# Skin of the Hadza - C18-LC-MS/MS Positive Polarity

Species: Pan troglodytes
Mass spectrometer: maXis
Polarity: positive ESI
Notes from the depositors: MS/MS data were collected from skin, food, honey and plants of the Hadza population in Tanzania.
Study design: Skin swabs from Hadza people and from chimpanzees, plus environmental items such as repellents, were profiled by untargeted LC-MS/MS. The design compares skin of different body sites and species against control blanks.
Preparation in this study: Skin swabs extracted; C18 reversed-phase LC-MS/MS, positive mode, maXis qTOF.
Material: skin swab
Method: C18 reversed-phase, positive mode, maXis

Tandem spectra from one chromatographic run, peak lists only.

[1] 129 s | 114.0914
114.090 100, 97.030 12

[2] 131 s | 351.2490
161.059 100, 351.254 95, 271.059 55, 130.086 47, 293.191 46, 219.180 45, 349.178 44, 272.241 43, 279.995 43, 210.058 42

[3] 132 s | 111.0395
88.024 100, 97.028 69, 91.028 50, 99.014 49, 106.031 46, 79.018 41, 98.010 33, 96.012 33, 77.996 31, 109.037 30

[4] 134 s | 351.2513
351.249 100, 99.080 68, 179.078 55, 100.081 47, 243.032 43, 274.096 42, 157.125 38, 274.883 38, 312.890 38, 205.029 38

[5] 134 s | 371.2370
371.242 100, 364.218 62, 346.892 52, 261.142 48, 240.861 48, 245.076 47, 214.898 43, 229.941 43, 239.056 43, 186.174 43

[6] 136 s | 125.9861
84.962 100, 111.024 42, 97.988 32, 102.970 30, 87.960 13

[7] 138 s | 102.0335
88.022 100, 97.029 75, 79.017 50, 84.959 14, 85.053 9

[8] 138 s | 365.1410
233.083 100, 365.136 96, 228.917 68, 196.904 66, 303.934 64, 203.024 59, 238.003 59, 349.243 58, 89.058 55, 324.131 55

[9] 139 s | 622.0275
622.028 100, 393.969 40, 312.932 34, 447.053 31, 428.855 30, 310.941 28, 199.063 28, 245.929 27, 284.139 27, 118.073 27

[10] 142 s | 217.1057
217.103 100, 158.093 13, 125.985 9, 200.001 9, 83.021 9, 194.948 9, 116.079 9, 160.988 9, 116.000 8, 97.990 8

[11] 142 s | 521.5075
507.506 100, 445.038 50, 157.119 44, 173.079 41, 217.010 40, 442.483 40, 491.154 37, 507.999 35, 288.949 34, 139.111 34

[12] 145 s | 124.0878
124.089 100, 83.019 38, 107.059 36, 82.011 35, 91.025 32, 108.078 29, 100.036 19, 114.025 14
